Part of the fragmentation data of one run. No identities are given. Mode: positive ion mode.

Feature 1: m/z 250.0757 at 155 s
250.079 [100]; 241.076 [13]; 238.024 [17]; 237.025 [25]; 219.009 [12]; 202.066 [15]; 195.043 [20]; 194.077 [20]; 193.062 [35]; 192.998 [17]; 189.003 [15]; 185.018 [15]; 184.059 [14]; 176.034 [11]; 172.059 [15]; 155.029 [11]; 154.081 [11]; 142.052 [16]; 136.075 [16]; 133.054 [17]; 124.995 [15]; 117.091 [23]; 115.039 [15]; 108.053 [12]; 107.048 [25]; 98.972 [13]; 97.030 [13]; 87.046 [18]

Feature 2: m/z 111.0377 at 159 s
88.022 [92]; 87.003 [46]; 82.022 [57]; 79.018 [100]

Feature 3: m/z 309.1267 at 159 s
309.130 [100]; 307.174 [8]; 307.146 [13]; 299.171 [11]; 293.204 [11]; 293.142 [7]; 293.061 [7]; 292.195 [13]; 291.114 [9]; 290.143 [7]; 288.104 [15]; 286.026 [9]; 284.106 [8]; 281.083 [9]; 265.100 [8]; 249.132 [8]; 249.107 [9]; 247.028 [8]; 234.084 [11]; 217.082 [9]; 208.047 [8]; 185.081 [12]; 181.061 [9]; 179.051 [8]; 161.065 [16]; 127.040 [8]; 114.000 [12]; 77.037 [12]

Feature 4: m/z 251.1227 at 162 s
251.123 [100]; 242.044 [32]; 240.998 [17]; 235.148 [23]; 235.108 [12]; 234.953 [21]; 234.922 [15]; 233.070 [23]; 223.094 [13]; 223.058 [22]; 221.986 [16]; 221.052 [29]; 217.138 [28]; 216.940 [32]; 215.062 [26]; 214.925 [23]; 205.119 [15]; 203.033 [32]; 190.080 [38]; 164.059 [20]; 159.029 [19]; 151.001 [17]; 147.946 [22]; 134.015 [21]

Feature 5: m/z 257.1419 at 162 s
241.175 [37]; 240.127 [31]; 239.138 [27]; 239.092 [37]; 238.944 [49]; 235.078 [24]; 233.061 [21]; 223.127 [46]; 221.079 [40]; 213.075 [21]; 211.090 [31]; 209.932 [9]; 199.088 [25]; 193.073 [10]; 185.053 [34]; 177.082 [45]; 147.070 [54]; 131.053 [43]; 130.051 [100]; 129.064 [18]; 99.045 [52]; 83.046 [39]

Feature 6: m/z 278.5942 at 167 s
271.093 [34]; 269.080 [36]; 267.075 [71]; 262.100 [45]; 261.120 [27]; 260.920 [37]; 256.979 [33]; 249.081 [38]; 243.164 [27]; 241.083 [30]; 239.144 [29]; 239.090 [34]; 238.888 [30]; 237.091 [41]; 235.087 [27]; 228.848 [29]; 222.066 [36]; 220.082 [38]; 179.067 [32]; 169.057 [100]; 169.024 [36]; 163.025 [36]; 152.053 [44]; 152.021 [27]; 151.036 [41]; 143.003 [42]; 125.010 [48]; 107.086 [42]

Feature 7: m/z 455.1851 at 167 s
453.273 [24]; 453.184 [22]; 452.669 [15]; 439.166 [13]; 421.931 [14]; 395.183 [16]; 388.815 [17]; 356.833 [14]; 332.128 [10]; 322.169 [12]; 320.220 [15]; 309.145 [22]; 290.095 [14]; 267.155 [14]; 254.886 [12]; 240.095 [12]; 239.124 [11]; 239.090 [100]; 223.088 [11]; 212.108 [12]; 209.042 [18]; 205.070 [19]; 152.056 [18]; 134.057 [17]; 113.093 [14]; 112.083 [13]; 111.080 [13]; 99.043 [13]

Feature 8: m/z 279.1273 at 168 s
277.057 [13]; 269.044 [33]; 263.937 [19]; 263.032 [16]; 262.097 [16]; 261.107 [29]; 259.081 [13]; 245.062 [34]; 243.136 [34]; 239.090 [36]; 217.103 [20]; 203.065 [23]; 203.033 [31]; 203.011 [23]; 170.061 [27]; 169.061 [100]; 152.047 [32]; 152.031 [52]; 151.047 [26]; 132.049 [26]; 129.062 [26]; 113.050 [30]; 111.083 [49]; 91.046 [33]

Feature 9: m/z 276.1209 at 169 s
276.123 [5]; 270.074 [4]; 269.120 [22]; 261.124 [5]; 251.104 [6]; 246.100 [8]; 244.094 [6]; 243.071 [6]; 233.104 [4]; 221.044 [7]; 210.087 [5]; 203.041 [8]; 202.083 [5]; 185.026 [5]; 173.019 [5]; 169.057 [6]; 166.049 [6]; 160.023 [5]; 159.044 [5]; 152.023 [6]; 142.018 [5]; 134.013 [6]; 124.108 [4]; 123.057 [5]; 112.082 [7]; 111.080 [100]; 111.056 [4]; 97.989 [9]

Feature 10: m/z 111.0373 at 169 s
108.524 [100]

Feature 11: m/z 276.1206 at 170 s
270.166 [14]; 269.113 [23]; 257.247 [14]; 257.103 [12]; 251.109 [20]; 242.069 [9]; 234.099 [10]; 228.091 [21]; 221.046 [21]; 202.084 [10]; 202.053 [8]; 201.114 [8]; 185.024 [10]; 184.066 [8]; 181.044 [9]; 178.040 [12]; 169.058 [17]; 152.009 [8]; 142.016 [10]; 139.018 [10]; 124.010 [10]; 123.048 [11]; 115.990 [8]; 113.057 [12]; 112.079 [10]; 111.122 [8]; 111.080 [100]; 97.989 [10]

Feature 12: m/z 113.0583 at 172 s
113.061 [100]; 91.875 [15]

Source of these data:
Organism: Homo sapiens
Mass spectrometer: maXis
Clinical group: healthy
Time: Week 5
Material: skin swab, armpit
Method: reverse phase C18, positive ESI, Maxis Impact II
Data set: Lululemon clothes study
Keywords: clothes, beauty
